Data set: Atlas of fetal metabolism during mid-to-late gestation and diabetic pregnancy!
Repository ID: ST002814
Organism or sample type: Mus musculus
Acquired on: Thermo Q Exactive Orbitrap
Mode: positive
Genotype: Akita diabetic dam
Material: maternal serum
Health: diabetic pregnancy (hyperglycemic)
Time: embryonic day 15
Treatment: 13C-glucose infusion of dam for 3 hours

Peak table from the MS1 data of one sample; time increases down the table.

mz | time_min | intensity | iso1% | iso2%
124.897 | 6.67 | 3.3e4 | - | -
198.065 | 6.72 | 3.0e5 | - | -
198.170 | 6.72 | 2.9e5 | - | -
165.075 | 6.72 | 2.6e5 | - | -
166.070 | 6.72 | 2.6e5 | - | -
212.059 | 6.72 | 2.6e5 | - | -
212.175 | 6.72 | 2.4e5 | - | -
176.077 | 6.72 | 2.4e5 | - | -
169.080 | 6.72 | 2.0e5 | - | -
198.089 | 6.72 | 1.8e5 | - | -
206.132 | 6.72 | 1.7e5 | - | -
186.096 | 6.72 | 1.7e5 | - | -
264.107 | 6.72 | 1.7e5 | - | -
228.107 | 6.72 | 1.6e5 | - | -
301.073 | 6.72 | 1.6e5 | - | -
212.014 | 6.72 | 1.5e5 | - | -
116.045 | 6.72 | 1.4e5 | - | -
256.102 | 6.72 | 1.4e5 | - | -
204.086 | 6.72 | 1.3e5 | - | -
147.065 | 6.72 | 1.2e5 | - | -
203.014 | 6.72 | 1.2e5 | - | -
181.070 | 6.72 | 1.0e5 | - | -
202.068 | 6.72 | 1.0e5 | - | -
129.054 | 6.72 | 9.6e4 | - | -
76.040 | 6.72 | 9.3e4 | - | -
263.068 | 6.72 | 9.2e4 | - | -
210.097 | 6.72 | 7.3e4 | - | -
146.060 | 6.72 | 7.1e4 | - | -
342.043 | 6.72 | 6.9e4 | - | -
305.080 | 6.72 | 6.5e4 | - | -
270.117 | 6.72 | 4.9e4 | - | -
153.075 | 6.72 | 4.5e4 | - | -
350.100 | 6.72 | 3.8e4 | - | -
270.127 | 6.72 | 3.5e4 | - | -
252.143 | 6.72 | 3.4e4 | - | -
244.117 | 6.72 | 3.3e4 | - | -
719.055 | 6.77 | 3.7e5 | - | -
162.076 | 6.77 | 3.3e5 | 18 | -
183.096 | 6.77 | 3.2e5 | - | -
120.060 | 6.77 | 3.1e5 | - | -
212.128 | 6.77 | 3.0e5 | - | -
223.092 | 6.77 | 2.9e5 | - | -
255.117 | 6.77 | 2.7e5 | 28 | -
212.011 | 6.77 | 2.6e5 | - | -
253.110 | 6.77 | 2.5e5 | - | -
302.143 | 6.77 | 2.3e5 | - | -
122.027 | 6.77 | 2.2e5 | - | -
287.134 | 6.77 | 2.1e5 | - | -
258.127 | 6.77 | 2.1e5 | - | -
707.073 | 6.77 | 2.1e5 | - | -
212.105 | 6.77 | 1.9e5 | - | -
212.111 | 6.77 | 1.9e5 | - | -
338.048 | 6.77 | 1.8e5 | - | -
307.025 | 6.77 | 1.8e5 | - | -
254.113 | 6.77 | 1.8e5 | - | -
212.086 | 6.77 | 1.8e5 | - | -
235.091 | 6.77 | 1.8e5 | - | -
340.046 | 6.77 | 1.6e5 | - | -
256.164 | 6.77 | 1.5e5 | - | -
224.093 | 6.77 | 1.4e5 | - | -
721.052 | 6.77 | 1.4e5 | - | -
127.039 | 6.77 | 1.3e5 | - | -
404.101 | 6.77 | 1.3e5 | - | -
274.090 | 6.77 | 1.2e5 | - | -
85.029 | 6.77 | 1.2e5 | - | -
146.052 | 6.77 | 1.1e5 | - | -
278.108 | 6.77 | 1.1e5 | - | -
339.075 | 6.77 | 1.1e5 | - | -
669.177 | 6.77 | 1.0e5 | 45 | 47
197.007 | 6.77 | 1.0e5 | - | -
336.052 | 6.77 | 9.9e4 | - | -
292.101 | 6.77 | 9.5e4 | - | -
184.100 | 6.77 | 8.9e4 | - | -
164.029 | 6.77 | 8.8e4 | - | -
446.052 | 6.77 | 8.7e4 | - | -
968.584 | 6.77 | 8.6e4 | - | -
79.229 | 6.77 | 8.5e4 | - | -
229.111 | 6.77 | 8.4e4 | - | -
144.065 | 6.77 | 7.5e4 | - | -
212.081 | 6.77 | 7.5e4 | - | -
177.043 | 6.77 | 7.4e4 | - | -
179.040 | 6.77 | 7.2e4 | - | -
282.940 | 6.77 | 7.2e4 | - | -
444.055 | 6.77 | 7.0e4 | - | -
151.069 | 6.77 | 6.9e4 | - | -
219.097 | 6.77 | 6.9e4 | - | -
79.007 | 6.77 | 6.2e4 | - | -
258.117 | 6.77 | 5.9e4 | - | -
233.062 | 6.77 | 5.6e4 | - | -
240.117 | 6.77 | 5.4e4 | - | -
261.137 | 6.77 | 4.8e4 | - | -
242.125 | 6.77 | 4.3e4 | - | -
174.076 | 6.77 | 3.9e4 | - | -
246.133 | 6.77 | 3.8e4 | - | -
246.096 | 6.77 | 3.7e4 | - | -
367.133 | 6.77 | 3.5e4 | - | -
230.113 | 6.77 | 3.4e4 | - | -
332.093 | 6.82 | 2.9e5 | - | -
303.138 | 6.82 | 2.9e5 | 28 | -
306.147 | 6.82 | 2.6e5 | - | -
310.119 | 6.82 | 2.5e5 | 26 | -
120.071 | 6.82 | 2.4e5 | - | -
120.046 | 6.82 | 2.4e5 | - | -
239.123 | 6.82 | 1.8e5 | - | -
213.094 | 6.82 | 1.6e5 | - | -
120.059 | 6.82 | 1.4e5 | - | -
198.042 | 6.82 | 1.1e5 | - | -
320.073 | 6.82 | 1.0e5 | - | -
307.109 | 6.82 | 1.0e5 | - | -
309.116 | 6.82 | 9.6e4 | - | -
193.094 | 6.82 | 8.3e4 | - | -
392.120 | 6.82 | 7.5e4 | - | -
102.066 | 6.82 | 7.0e4 | - | -
235.100 | 6.82 | 5.7e4 | - | -
440.983 | 6.82 | 5.6e4 | - | -
102.028 | 6.82 | 5.3e4 | - | -
320.109 | 6.82 | 5.0e4 | - | -
293.096 | 6.82 | 4.4e4 | - | -
237.106 | 6.82 | 4.3e4 | - | -
216.086 | 6.82 | 4.1e4 | - | -
257.149 | 6.82 | 3.7e4 | - | -
168.068 | 6.82 | 3.1e4 | - | -
308.113 | 6.87 | 1.9e5 | - | -
212.130 | 6.87 | 1.6e5 | - | -
429.169 | 6.87 | 1.5e5 | - | -
358.196 | 6.87 | 1.4e5 | - | -
234.096 | 6.87 | 1.3e5 | - | -
172.115 | 6.87 | 1.2e5 | - | -
208.063 | 6.87 | 1.0e5 | - | -
178.070 | 6.87 | 1.0e5 | - | -
212.075 | 6.87 | 9.4e4 | - | -
227.063 | 6.87 | 6.8e4 | - | -
218.149 | 6.87 | 6.7e4 | - | -
212.117 | 6.87 | 6.4e4 | - | -
188.102 | 6.92 | 2.2e5 | - | -
120.057 | 6.92 | 1.9e5 | - | -
176.091 | 6.92 | 1.1e5 | - | -
178.058 | 6.92 | 9.6e4 | - | -
735.231 | 6.92 | 8.7e4 | - | -
222.057 | 6.92 | 7.5e4 | - | -
247.139 | 6.92 | 5.4e4 | - | -
502.142 | 6.97 | 3.4e5 | - | -
156.067 | 6.97 | 2.3e5 | - | -
156.090 | 6.97 | 2.3e5 | - | -
318.128 | 6.97 | 2.2e5 | 31 | -
156.102 | 6.97 | 2.1e5 | - | -
120.083 | 6.97 | 1.7e5 | - | -
294.117 | 6.97 | 1.5e5 | 27 | -
174.087 | 6.97 | 1.5e5 | - | -
367.163 | 6.97 | 1.2e5 | - | -
219.133 | 6.97 | 1.1e5 | - | -
407.073 | 6.97 | 8.0e4 | - | -
324.148 | 6.97 | 6.8e4 | - | -
225.067 | 6.97 | 6.1e4 | - | -
290.133 | 6.97 | 5.4e4 | - | -
244.078 | 7.02 | 3.1e5 | - | -
494.196 | 7.02 | 2.9e5 | 29 | -
306.060 | 7.02 | 2.4e5 | - | -
392.103 | 7.02 | 2.1e5 | - | -
490.182 | 7.02 | 1.8e5 | - | -
491.185 | 7.02 | 1.7e5 | - | -
487.179 | 7.02 | 1.3e5 | - | -
250.098 | 7.02 | 1.1e5 | - | -
390.103 | 7.02 | 1.1e5 | - | -
492.189 | 7.02 | 1.0e5 | - | -
220.029 | 7.02 | 1.0e5 | - | -
493.199 | 7.02 | 7.8e4 | - | -
312.080 | 7.02 | 6.6e4 | - | -
203.084 | 7.02 | 4.8e4 | - | -
111.068 | 7.02 | 4.4e4 | - | -
111.055 | 7.02 | 4.4e4 | - | -
397.120 | 7.07 | 2.8e5 | 25 | -
156.064 | 7.07 | 2.0e5 | - | -
384.117 | 7.07 | 1.8e5 | - | -
343.152 | 7.07 | 1.7e5 | - | -
394.110 | 7.07 | 1.6e5 | 38 | -
304.149 | 7.07 | 1.6e5 | - | -
386.144 | 7.07 | 1.4e5 | - | -
393.106 | 7.07 | 1.4e5 | - | -
156.087 | 7.07 | 1.3e5 | - | -
392.164 | 7.07 | 8.2e4 | - | -
389.134 | 7.13 | 2.6e5 | - | -
90.045 | 7.13 | 2.3e5 | - | -
90.077 | 7.13 | 1.9e5 | - | -
86.060 | 7.13 | 1.8e5 | - | -
156.061 | 7.13 | 1.6e5 | - | -
385.120 | 7.13 | 1.3e5 | - | -
386.124 | 7.13 | 1.3e5 | - | -
225.046 | 7.13 | 1.3e5 | - | -
114.055 | 7.13 | 1.1e5 | - | -
203.020 | 7.13 | 6.4e4 | - | -
233.112 | 7.13 | 6.4e4 | - | -
387.127 | 7.13 | 5.9e4 | - | -
168.096 | 7.13 | 5.4e4 | - | -
458.165 | 7.18 | 1.6e5 | - | -
464.185 | 7.18 | 1.6e5 | - | -
273.017 | 7.18 | 1.1e5 | - | -
279.147 | 7.18 | 1.0e5 | - | -
265.030 | 7.18 | 6.3e4 | - | -
773.073 | 7.22 | 3.7e5 | - | -
